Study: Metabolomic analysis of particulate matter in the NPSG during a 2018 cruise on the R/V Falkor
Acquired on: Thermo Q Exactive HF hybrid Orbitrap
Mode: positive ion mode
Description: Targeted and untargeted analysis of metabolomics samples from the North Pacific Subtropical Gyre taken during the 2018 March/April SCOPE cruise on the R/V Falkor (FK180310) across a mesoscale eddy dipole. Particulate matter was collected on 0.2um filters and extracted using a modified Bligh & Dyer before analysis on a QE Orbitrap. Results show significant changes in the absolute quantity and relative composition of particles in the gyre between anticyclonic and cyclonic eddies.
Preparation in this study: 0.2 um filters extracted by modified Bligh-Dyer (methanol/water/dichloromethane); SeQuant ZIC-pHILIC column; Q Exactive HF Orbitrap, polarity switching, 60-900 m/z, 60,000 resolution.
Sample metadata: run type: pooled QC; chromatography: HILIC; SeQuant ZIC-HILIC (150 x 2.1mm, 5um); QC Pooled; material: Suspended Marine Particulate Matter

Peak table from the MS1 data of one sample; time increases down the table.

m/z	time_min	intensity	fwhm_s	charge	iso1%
325.202	10.81	5.1e4	19	-	-
184.057	10.81	5.0e4	31	-	-
225.124	10.81	4.5e4	7	-	-
252.083	10.82	1.7e5	15	-	-
211.057	10.82	1.5e5	12	-	-
102.055	10.82	1.1e5	21	-	-
128.954	10.82	6.3e4	15	-	-
206.078	10.82	6.1e4	54	-	-
292.063	10.82	4.9e4	11	-	-
227.034	10.84	5.9e4	5	-	-
84.045	10.85	4.0e5	15	-	-
95.049	10.90	6.9e4	21	-	-
285.145	10.91	6.6e4	9	-	-
151.148	10.91	4.7e4	17	-	-
167.061	10.91	4.5e4	6	-	-
168.044	10.93	1.5e5	88	-	-
112.062	10.93	7.6e4	21	-	-
157.170	10.93	7.1e4	108	-	-
97.040	10.93	6.7e4	153	-	-
142.123	10.93	4.9e4	13	-	-
199.006	10.95	2.3e5	195	-	-
94.066	10.95	9.1e4	341	-	-
96.056	10.95	6.8e4	20	-	-
254.999	10.95	6.1e4	27	-	-
226.144	10.95	6.0e4	66	-	-
83.050	10.95	5.4e4	23	-	-
158.165	10.95	5.2e4	101	-	-
105.045	10.95	5.1e4	8	-	-
313.144	10.95	4.7e4	24	-	-
70.066	10.96	1.4e5	38	-	-
498.951	10.96	4.4e4	15	-	-
225.149	10.98	4.9e4	19	-	-
84.056	10.99	4.7e4	20	-	-
106.038	10.99	4.5e4	23	-	-
372.191	11.01	1.9e5	11	-	-
95.050	11.01	8.6e4	17	-	-
202.040	11.01	5.9e4	29	-	-
186.197	11.01	5.1e4	18	-	-
141.014	11.01	5.0e4	46	-	-
335.189	11.01	4.5e4	18	-	-
418.160	11.02	2.3e5	15	-	-
126.041	11.02	2.1e5	198	-	-
106.066	11.02	5.5e4	58	-	-
138.055	11.02	5.1e4	26	-	-
111.067	11.02	4.9e4	25	-	-
154.005	11.02	4.9e4	23	-	-
149.117	11.02	4.9e4	20	-	-
283.283	11.02	4.9e4	7	-	-
62.983	11.02	4.4e4	12	-	-
152.082	11.04	4.5e4	38	-	-
98.097	11.05	9.6e4	306	-	-
165.128	11.05	5.5e4	5	-	-
231.116	11.05	4.8e4	14	-	-
350.181	11.05	4.5e4	10	-	-
173.081	11.05	4.5e4	8	-	-
183.113	11.05	4.4e4	7	-	-
149.133	11.05	4.4e4	10	-	-
88.040	11.07	5.8e4	29	-	-
368.098	11.08	8.5e4	90	-	-
360.202	11.08	5.5e4	139	-	-
272.186	11.08	4.3e4	18	-	-
225.208	11.10	8.4e4	201	-	-
413.987	11.10	6.6e4	42	-	-
332.170	11.10	5.5e4	24	-	-
185.032	11.10	5.4e4	15	-	-
229.107	11.10	5.1e4	28	-	-
245.139	11.10	5.0e4	40	-	-
153.128	11.10	4.4e4	5	-	-
251.164	11.11	4.7e4	5	-	-
84.081	11.11	4.7e4	24	-	-
179.143	11.11	4.4e4	34	-	-
134.045	11.13	2.2e5	17	-	-
382.130	11.13	6.7e4	63	-	-
238.067	11.13	4.7e4	7	-	-
128.954	11.14	3.3e5	4	-	-
120.973	11.14	2.7e5	4	-	-
192.102	11.14	6.6e4	111	-	-
117.103	11.14	4.6e4	8	-	-
143.154	11.16	9.7e4	289	-	-
154.005	11.17	4.7e4	36	-	-
244.191	11.19	4.7e4	14	-	-
210.160	11.20	1.0e5	239	-	-
95.050	11.20	9.0e4	14	-	-
131.082	11.20	5.9e4	22	-	-
198.040	11.25	2.0e5	85	-	-
411.990	11.25	1.4e5	57	-	-
166.086	11.25	9.7e4	308	-	-
231.117	11.25	4.9e4	6	-	-
103.087	11.25	4.5e4	8	-	-
184.073	11.26	1.4e5	30	-	-
179.997	11.26	6.3e4	26	-	-
106.038	11.26	4.7e4	7	-	-
259.009	11.26	4.3e4	20	-	-
225.124	11.28	4.8e4	21	-	-
160.097	11.28	4.6e4	17	-	-
239.985	11.29	9.6e4	191	-	-
199.133	11.29	5.5e4	62	-	-
287.149	11.29	4.5e4	6	-	-
142.123	11.29	4.5e4	11	-	-
141.139	11.31	8.4e4	227	-	-
